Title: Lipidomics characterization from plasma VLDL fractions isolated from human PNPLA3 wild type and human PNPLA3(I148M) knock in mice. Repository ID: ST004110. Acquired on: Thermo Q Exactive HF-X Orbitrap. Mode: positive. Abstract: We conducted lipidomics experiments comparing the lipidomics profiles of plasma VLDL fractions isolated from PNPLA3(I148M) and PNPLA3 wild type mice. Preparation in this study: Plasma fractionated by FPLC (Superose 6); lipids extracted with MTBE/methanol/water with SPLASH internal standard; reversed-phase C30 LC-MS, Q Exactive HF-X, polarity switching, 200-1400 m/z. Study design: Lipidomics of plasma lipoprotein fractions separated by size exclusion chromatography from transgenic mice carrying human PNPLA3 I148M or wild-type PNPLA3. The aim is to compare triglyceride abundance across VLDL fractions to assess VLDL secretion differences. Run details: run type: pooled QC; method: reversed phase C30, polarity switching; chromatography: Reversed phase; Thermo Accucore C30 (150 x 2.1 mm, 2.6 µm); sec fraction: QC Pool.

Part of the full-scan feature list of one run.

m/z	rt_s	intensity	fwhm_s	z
950.984	1336	3.5e5	10	-
443.183	1336	3.0e5	10	-
550.540	1336	3.0e5	6	-
344.228	1336	2.9e5	4	-
1052.078	1336	2.8e5	4	-
1264.177	1337	6.2e5	4	-
1023.040	1337	3.4e5	6	-
640.605	1338	9.7e5	4	1
685.696	1338	3.7e5	11	-
785.822	1338	1.2e6	84	-
918.849	1338	1.2e6	10	1
561.572	1338	8.5e5	79	-
679.636	1338	7.5e5	8	-
722.721	1338	7.0e5	101	-
730.763	1338	6.6e5	60	-
294.155	1338	5.8e5	36	-
577.569	1338	5.6e5	118	-
843.845	1338	4.2e5	10	-
664.645	1338	4.1e5	39	-
255.181	1338	4.0e5	21	-
278.269	1338	3.9e5	8	-
272.970	1338	3.2e5	7	-
303.180	1339	1.2e6	10	-
705.692	1339	1.1e6	78	1
683.657	1339	1.1e6	279	-
615.619	1339	9.0e5	46	1
674.700	1339	8.9e5	70	-
564.537	1339	7.9e5	47	-
277.128	1339	7.8e5	11	-
633.632	1339	7.7e5	8	-
477.478	1339	7.4e5	7	-
549.537	1339	7.2e5	124	-
336.326	1339	7.1e5	6	-
261.242	1339	7.0e5	9	-
605.600	1339	7.0e5	130	-
814.857	1339	6.6e5	109	-
261.132	1339	6.3e5	18	-
614.484	1339	6.1e5	71	-
538.509	1339	6.1e5	8	-
510.478	1339	5.8e5	21	-
419.315	1339	5.3e5	9	-
590.607	1339	5.0e5	7	-
300.202	1339	5.0e5	35	-
687.548	1339	4.9e5	5	-
624.611	1339	4.5e5	26	-
523.491	1339	4.3e5	10	-
494.477	1339	4.3e5	40	-
658.510	1339	4.1e5	10	-
207.124	1339	4.0e5	39	-
536.505	1339	4.0e5	21	-
724.515	1339	3.5e5	8	-
526.502	1339	3.5e5	10	-
607.584	1339	3.4e5	7	-
214.130	1339	3.3e5	20	-
1105.193	1339	3.1e5	9	-
203.179	1340	1.0e6	6	-
219.211	1340	1.0e6	5	-
247.242	1340	9.9e5	5	-
452.394	1340	9.3e5	83	-
481.444	1340	9.3e5	7	-
233.226	1340	9.2e5	6	-
201.164	1340	9.0e5	5	-
273.257	1340	8.9e5	5	-
217.195	1340	8.3e5	3	-
649.594	1340	8.3e5	7	-
737.656	1340	7.2e5	5	-
944.864	1340	7.0e5	9	1
650.596	1340	6.5e5	4	-
271.227	1340	6.1e5	42	-
830.852	1340	5.8e5	65	-
327.008	1340	5.8e5	97	-
582.564	1340	5.6e5	100	-
1968.748	1340	5.0e5	3	1
332.149	1340	4.7e5	7	-
534.544	1340	4.6e5	11	-
203.139	1340	4.3e5	8	-
495.459	1340	3.9e5	4	-
579.553	1340	3.9e5	12	-
834.846	1340	3.4e5	8	-
714.659	1340	3.4e5	18	-
517.509	1340	3.2e5	9	-
1024.047	1340	3.2e5	12	-
540.447	1340	2.9e5	8	-
729.759	1341	1.1e6	112	-
229.195	1341	1.1e6	3	-
759.753	1341	8.9e5	103	-
323.298	1341	8.6e5	19	-
594.572	1341	7.5e5	13	-
386.378	1341	6.6e5	5	-
761.755	1341	6.4e5	52	-
336.311	1341	6.0e5	24	-
219.086	1341	5.5e5	8	-
695.693	1341	4.9e5	34	-
319.284	1341	4.6e5	19	-
213.098	1341	4.4e5	39	-
268.102	1341	4.4e5	59	-
338.217	1341	4.1e5	7	-
1156.155	1341	3.9e5	13	-
420.332	1341	3.7e5	5	-
282.117	1341	3.6e5	10	-
686.655	1341	3.4e5	3	-
313.143	1341	3.3e5	5	-
697.590	1342	7.6e5	4	-
806.815	1342	3.7e5	23	-
635.616	1342	3.6e5	13	-
924.968	1343	4.0e5	41	-
1037.094	1344	5.8e5	22	-
455.377	1344	4.2e5	10	-
1210.216	1344	3.2e5	5	-
810.792	1344	7.0e5	4	-
537.525	1344	6.8e5	9	-
982.875	1344	3.6e5	6	-
565.559	1345	8.1e5	4	-
999.980	1345	5.7e5	63	-
817.818	1345	5.3e5	138	-
246.128	1345	5.0e5	245	-
589.555	1345	4.6e5	4	-
752.521	1345	4.3e5	22	-
971.949	1345	4.0e5	21	-
990.883	1345	3.7e5	4	-
659.601	1345	3.6e5	20	-
409.255	1345	3.6e5	19	-
1035.079	1346	3.9e5	7	-
232.112	1346	3.9e5	13	-
1051.073	1347	3.9e5	7	-
950.985	1347	3.2e5	22	-
680.636	1348	1.1e6	6	-
704.691	1348	8.0e5	63	-
1069.083	1348	6.1e5	43	-
859.761	1348	5.1e5	22	1
927.923	1348	4.3e5	19	-
765.721	1348	3.8e5	16	-
359.167	1348	3.7e5	23	-
914.854	1349	5.2e5	5	-
376.319	1349	4.7e5	20	-
996.016	1349	4.4e5	19	-
624.611	1349	3.2e5	10	-
834.847	1349	3.2e5	13	-
1072.944	1349	3.2e5	7	-
256.176	1349	3.1e5	18	-
658.511	1349	2.9e5	7	-
317.157	1349	2.8e5	7	-
964.866	1350	8.7e5	8	1
766.719	1350	3.8e5	20	-
746.658	1351	9.0e5	19	-
778.784	1351	5.3e5	55	-
725.689	1351	4.2e5	24	-
1023.041	1351	4.0e5	10	-
956.865	1351	3.8e5	4	-
1106.197	1351	3.4e5	19	-
726.612	1351	3.4e5	7	-
409.312	1351	3.2e5	11	-
215.079	1352	4.1e5	19	-
876.760	1352	4.1e5	18	-
977.887	1352	4.0e5	4	-
1007.046	1352	4.0e5	22	1
955.010	1352	3.1e5	8	-
226.099	1352	3.0e5	11	-
1077.164	1352	6.1e5	35	-
415.211	1352	5.6e5	44	-
355.282	1352	4.3e5	16	-
1140.137	1352	4.2e5	19	-
277.141	1352	3.9e5	41	-
215.126	1352	3.8e5	15	-
275.123	1352	3.5e5	20	-
1023.106	1352	3.4e5	11	-
1266.133	1352	2.9e5	10	-
1289.952	1353	4.7e5	22	-
757.693	1353	4.6e5	20	-
406.329	1353	4.2e5	19	-
333.188	1353	3.6e5	17	-
1113.108	1353	3.6e5	28	-
227.100	1353	3.3e5	13	-
983.982	1354	9.1e5	198	-
255.106	1354	7.6e5	20	-
1124.141	1354	6.1e5	125	1
1105.193	1354	3.8e5	21	-
929.933	1354	3.5e5	8	-
272.970	1354	2.7e5	11	-
397.383	1355	8.4e5	6	-
971.008	1355	5.2e5	42	1
1000.984	1355	2.9e5	16	-
531.525	1355	2.7e5	12	-
250.178	1356	8.6e5	21	-
885.910	1356	7.4e5	171	1
858.884	1356	5.8e5	129	-
1024.049	1356	3.9e5	11	-
755.678	1356	3.3e5	16	-
285.131	1357	8.2e5	22	-
310.235	1357	6.8e5	19	-
1288.949	1357	5.8e5	21	-
1007.864	1357	4.4e5	19	-
299.183	1357	3.9e5	17	-
951.987	1357	3.5e5	12	-
213.098	1357	3.2e5	8	-
943.978	1357	3.1e5	14	-
328.254	1357	2.9e5	9	-
283.225	1357	2.5e5	11	-
774.692	1358	9.4e5	26	-
771.671	1358	5.4e5	22	-
